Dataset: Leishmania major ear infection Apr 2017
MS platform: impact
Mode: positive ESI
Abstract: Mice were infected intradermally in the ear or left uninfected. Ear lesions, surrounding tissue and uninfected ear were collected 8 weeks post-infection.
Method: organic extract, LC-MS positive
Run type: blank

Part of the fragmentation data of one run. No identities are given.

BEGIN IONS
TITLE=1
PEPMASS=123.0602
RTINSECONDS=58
78.956 24
78.990 19
79.006 20
80.058 59
84.967 56
85.991 24
94.999 24
96.053 50
97.000 17
97.965 15
103.992 26
104.017 20
108.006 24
110.982 15
113.007 16
115.975 47
123.061 100
END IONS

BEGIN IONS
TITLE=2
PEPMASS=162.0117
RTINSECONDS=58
78.996 11
84.966 60
94.999 17
97.007 8
97.017 12
97.964 7
98.002 10
98.984 7
102.973 11
103.944 7
104.002 24
108.966 7
113.008 10
114.972 9
115.973 15
116.937 9
117.040 7
123.938 8
124.979 31
133.013 6
133.985 46
134.061 9
134.980 12
142.992 100
143.027 5
143.103 12
143.992 19
144.176 5
145.987 8
149.020 9
152.955 9
154.963 8
END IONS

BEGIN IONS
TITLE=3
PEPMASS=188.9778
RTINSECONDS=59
74.962 12
81.967 12
84.965 100
86.065 12
97.975 12
102.976 18
116.937 12
118.949 19
120.979 7
133.958 9
136.947 9
136.994 6
143.999 9
146.982 10
152.958 6
158.983 10
160.991 11
171.067 11
174.975 10
180.922 6
END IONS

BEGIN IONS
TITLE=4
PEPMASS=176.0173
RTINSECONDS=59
79.004 21
83.021 7
84.966 100
86.010 8
88.960 7
90.954 8
95.015 10
97.011 37
100.999 7
102.056 9
106.997 9
107.058 9
114.981 11
120.985 10
125.009 9
125.965 8
125.997 10
128.987 7
134.948 11
135.001 10
137.019 7
138.957 15
139.955 8
140.961 9
152.960 19
153.993 9
154.964 7
156.966 59
157.966 12
158.976 36
159.019 8
163.968 9
170.968 11
171.047 10
172.969 9
173.003 11
END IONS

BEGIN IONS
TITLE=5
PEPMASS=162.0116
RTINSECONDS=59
75.955 3
84.967 21
93.028 6
94.998 16
97.001 9
102.976 5
104.001 6
110.982 4
111.966 7
112.954 2
115.011 4
115.973 5
116.955 10
116.980 11
116.998 4
119.969 4
122.987 7
126.971 4
133.983 46
134.944 3
136.964 9
140.016 5
142.990 100
143.996 4
145.090 4
151.987 6
152.952 9
END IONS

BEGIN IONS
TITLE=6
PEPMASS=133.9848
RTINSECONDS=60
78.995 3
86.962 3
87.000 3
87.106 2
88.962 6
88.999 4
90.955 3
93.042 2
94.997 3
96.018 3
97.002 13
97.966 6
98.866 3
104.004 37
105.007 7
106.967 12
107.002 6
107.965 4
108.083 3
111.968 7
113.007 3
115.975 15
116.917 3
116.938 22
123.011 4
124.980 39
125.017 3
125.978 3
132.010 3
133.985 100
END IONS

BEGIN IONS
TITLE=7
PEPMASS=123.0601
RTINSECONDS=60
78.041 32
80.056 25
94.996 16
96.051 37
104.001 37
105.080 26
113.007 11
123.060 100
END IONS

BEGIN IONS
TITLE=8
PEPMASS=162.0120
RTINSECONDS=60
84.968 20
90.957 6
95.002 6
96.999 4
97.963 5
98.943 4
102.978 18
104.004 11
106.971 7
108.965 3
115.974 3
116.056 4
116.972 3
117.982 5
118.950 9
123.009 5
124.981 11
133.013 4
133.945 5
133.987 35
134.131 5
134.982 6
137.981 5
139.011 4
142.930 2
142.989 100
143.989 4
145.958 10
147.007 5
152.937 6
152.958 9
154.961 6
154.984 4
END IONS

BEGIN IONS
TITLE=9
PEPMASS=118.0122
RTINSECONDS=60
76.986 4
85.020 5
85.993 10
94.997 21
97.001 8
104.002 100
105.002 7
113.009 6
115.010 4
116.055 4
END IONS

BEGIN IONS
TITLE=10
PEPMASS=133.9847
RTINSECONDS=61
78.991 4
79.004 5
79.059 3
82.064 3
84.967 2
86.102 6
88.997 3
90.956 4
92.960 3
93.025 2
94.998 11
97.010 10
98.001 2
98.993 3
100.033 3
104.002 14
105.002 2
106.953 3
106.967 4
115.974 11
116.937 10
116.969 2
119.072 2
123.007 3
124.980 30
125.976 3
133.985 100
END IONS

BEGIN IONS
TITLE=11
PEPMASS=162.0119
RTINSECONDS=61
74.943 6
74.963 9
84.967 48
86.997 7
90.954 6
97.003 15
97.963 9
98.981 5
100.948 5
102.978 9
104.003 26
105.052 4
112.996 5
115.975 19
116.976 8
117.004 15
122.986 10
123.008 7
124.982 14
133.984 44
134.947 13
140.038 5
142.988 100
143.185 3
146.015 9
151.989 15
152.970 10
156.028 5
END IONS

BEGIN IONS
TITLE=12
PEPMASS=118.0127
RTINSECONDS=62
74.979 5
76.989 11
78.992 7
85.993 6
94.998 35
95.962 4
96.998 7
97.119 5
98.002 5
99.943 3
100.987 6
103.066 3
103.880 5
103.911 2
104.002 100
104.138 2
113.009 11
END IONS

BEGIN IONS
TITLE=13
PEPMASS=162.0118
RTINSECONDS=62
75.064 6
84.966 22
86.067 3
95.000 7
97.002 16
102.979 7
103.956 4
104.002 42
106.969 8
115.982 7
124.981 15
129.978 7
133.970 14
133.986 45
134.945 11
134.984 12
142.990 100
145.012 4
151.965 7
156.954 6
END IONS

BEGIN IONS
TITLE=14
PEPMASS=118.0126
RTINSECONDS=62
76.988 7
78.992 22
79.006 6
85.991 7
94.997 53
97.001 30
104.001 100
107.142 5
113.004 15
END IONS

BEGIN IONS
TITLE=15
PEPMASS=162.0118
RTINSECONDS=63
78.994 7
79.003 5
81.039 3
84.966 14
85.995 10
88.958 3
94.997 8
95.015 3
97.017 5
99.983 5
104.002 19
105.998 4
108.002 4
110.982 4
113.008 4
113.029 3
115.974 11
116.055 3
116.976 6
117.986 3
118.952 5
123.020 6
124.980 28
125.995 4
133.966 7
133.984 42
134.010 4
134.045 3
134.950 7
136.959 6
142.990 100
143.991 5
146.062 3
147.005 3
148.179 4
152.000 4
END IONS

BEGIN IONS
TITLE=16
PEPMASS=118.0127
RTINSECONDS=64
76.936 4
76.991 9
77.985 4
78.992 8
88.033 4
90.989 4
94.979 2
94.999 13
97.002 22
104.002 100
104.120 3
106.005 5
113.007 10
END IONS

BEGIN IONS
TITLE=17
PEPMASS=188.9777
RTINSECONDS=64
74.958 4
79.025 4
79.063 6
84.966 100
85.035 4
85.952 4
89.000 5
97.964 4
102.977 10
113.968 8
114.923 4
114.974 3
116.058 5
116.946 7
117.075 4
117.988 3
118.070 5
118.944 5
118.984 3
120.968 6
131.966 4
136.956 10
144.988 4
146.988 13
148.973 5
152.959 5
162.020 5
163.008 5
164.951 5
165.007 4
168.932 5
170.967 5
172.993 4
175.993 5
178.929 6
183.015 7
END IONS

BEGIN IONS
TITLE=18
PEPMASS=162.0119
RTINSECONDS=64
74.958 4
78.990 9
81.080 7
84.897 3
84.967 45
93.961 7
97.000 5
102.976 7
104.002 31
106.968 7
110.981 4
113.008 7
114.968 9
115.976 18
117.004 8
118.947 4
122.063 8
124.978 29
125.965 7
133.911 3
133.984 46
134.018 7
134.945 8
136.961 3
140.956 8
142.990 100
143.987 11
146.986 15
150.982 3
154.947 7
END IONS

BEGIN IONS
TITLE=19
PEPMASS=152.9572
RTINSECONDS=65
79.005 46
88.999 29
90.960 15
93.906 5
95.067 11
95.875 7
96.989 12
97.014 54
106.001 8
106.977 9
106.996 8
109.008 16
115.023 13
116.938 40
116.976 8
125.075 9
134.947 100
135.123 14
136.947 16
139.031 9
140.046 14
142.992 25
152.958 62
END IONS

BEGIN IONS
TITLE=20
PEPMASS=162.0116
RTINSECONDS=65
74.957 4
75.960 3
76.046 6
83.021 5
83.983 4
84.967 35
90.955 7
97.002 11
98.038 6
98.981 4
102.951 4
102.976 15
104.001 31
106.957 5
110.981 6
113.970 7
115.013 4
115.979 5
116.977 6
118.951 5
120.967 4
124.983 20
126.945 4
128.989 4
130.066 4
133.024 6
133.937 7
133.984 69
134.941 5
136.963 8
137.041 4
138.052 7
142.991 100
147.970 4
151.991 10
152.952 4
END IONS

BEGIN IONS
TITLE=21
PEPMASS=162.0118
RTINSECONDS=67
76.987 10
77.014 8
78.993 6
84.967 84
85.036 5
90.951 8
91.951 7
94.997 10
97.004 33
99.005 6
102.975 11
104.002 66
108.962 4
109.067 7
111.023 7
113.008 6
115.057 7
115.974 9
116.973 8
117.001 4
118.929 6
124.981 38
125.001 18
132.008 5
132.974 6
133.986 95
134.163 7
134.947 11
137.008 8
137.961 5
140.993 6
142.853 7
142.988 100
152.956 11
152.992 8
154.964 13
END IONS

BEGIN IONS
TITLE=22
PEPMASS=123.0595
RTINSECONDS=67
78.041 24
78.992 9
80.057 22
80.991 15
81.057 15
87.993 18
88.960 14
94.997 11
96.051 23
97.003 38
99.000 13
104.002 16
105.997 10
106.077 12
123.060 100
END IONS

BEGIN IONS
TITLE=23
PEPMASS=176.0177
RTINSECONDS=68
79.002 14
79.062 7
84.967 100
86.961 7
88.960 21
90.954 8
94.999 9
95.017 16
97.004 33
98.981 7
102.975 26
106.964 9
106.998 26
112.974 8
119.958 8
120.994 8
125.008 36
128.997 8
129.962 9
133.066 7
134.962 8
138.963 36
138.996 8
139.969 8
141.182 7
142.981 7
147.074 8
148.026 7
148.999 16
150.966 8
152.957 16
156.966 33
158.976 53
170.966 20
172.974 15
173.002 8
END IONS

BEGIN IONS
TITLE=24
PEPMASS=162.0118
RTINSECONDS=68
74.956 12
76.990 13
84.939 9
84.967 100
85.968 12
85.993 11
86.973 13
93.026 12
94.999 12
97.008 18
97.963 11
97.998 9
102.002 9
102.974 14
104.000 14
114.978 10
115.975 13
116.951 12
120.985 28
123.008 10
124.979 28
126.973 10
132.982 11
133.016 12
133.980 27
134.951 9
139.002 9
142.968 17
142.992 98
146.985 13
149.026 12
149.953 9
152.939 18
152.956 15
154.965 8
159.001 13
END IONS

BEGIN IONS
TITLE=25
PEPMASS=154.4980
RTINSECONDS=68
77.012 8
78.992 5
81.054 4
90.959 4
92.993 5
96.999 10
97.965 6
99.011 5
104.004 19
109.114 7
113.968 7
117.004 3
123.019 5
124.979 22
127.975 5
133.984 51
134.922 5
134.946 9
135.948 18
138.969 5
142.989 100
152.958 9
END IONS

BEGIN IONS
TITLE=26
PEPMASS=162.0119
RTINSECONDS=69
76.988 10
78.993 19
79.008 10
84.966 51
85.993 10
89.947 9
90.959 12
95.000 17
97.968 11
98.993 10
102.977 21
103.058 12
104.001 33
104.914 11
105.056 11
106.968 11
107.056 16
107.096 11
108.954 8
110.000 10
115.984 7
116.973 7
124.972 14
124.988 9
125.959 12
132.976 14
133.986 58
134.053 12
134.925 10
134.948 15
135.003 21
138.962 7
142.990 100
146.099 13
152.957 9
153.023 7
END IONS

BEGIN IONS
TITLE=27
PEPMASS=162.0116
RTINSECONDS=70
76.986 4
79.003 3
82.982 4
84.964 6
88.963 4
90.957 3
93.028 3
94.998 9
96.002 5
96.981 2
97.003 18
98.995 2
102.955 2
102.977 3
103.991 11
104.001 13
106.969 11
115.013 6
115.972 4
117.011 3
124.980 21
125.009 7
128.940 5
132.017 3
133.985 49
134.168 3
134.953 8
135.944 4
136.959 3
141.011 3
142.989 100
143.984 7
147.004 4
151.963 4
152.955 6
END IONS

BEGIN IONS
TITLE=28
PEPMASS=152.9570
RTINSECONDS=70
79.003 28
79.061 8
88.957 8
89.002 12
90.949 9
97.014 65
106.996 8
107.959 9
108.964 10
109.104 6
111.041 12
116.935 22
117.937 6
118.969 11
120.030 9
125.006 10
127.982 9
128.976 10
128.994 11
134.949 91
136.108 5
152.958 100
END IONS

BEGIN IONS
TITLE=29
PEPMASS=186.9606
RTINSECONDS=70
84.966 29
85.074 13
90.954 23
91.963 12
93.995 19
97.974 21
104.994 16
107.020 17
108.957 23
112.036 21
113.972 14
115.984 12
116.960 11
116.971 16
118.060 13
118.926 11
118.946 41
119.969 12
125.978 12
126.952 12
128.942 11
131.980 19
133.987 50
134.944 14
134.987 40
135.004 24
136.956 30
142.995 15
143.987 100
144.988 34
146.107 16
156.950 11
163.932 23
165.017 11
170.961 12
175.988 30
END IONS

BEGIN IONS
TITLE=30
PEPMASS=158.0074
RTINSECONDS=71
79.005 11
85.995 2
88.997 2
90.956 4
94.999 3
97.003 12
97.977 3
104.002 9
106.966 2
106.997 4
115.012 3
115.974 7
124.981 18
125.008 4
133.985 75
134.983 7
136.957 2
142.957 3
142.990 100
143.987 9
144.985 4
151.995 5
152.958 9
END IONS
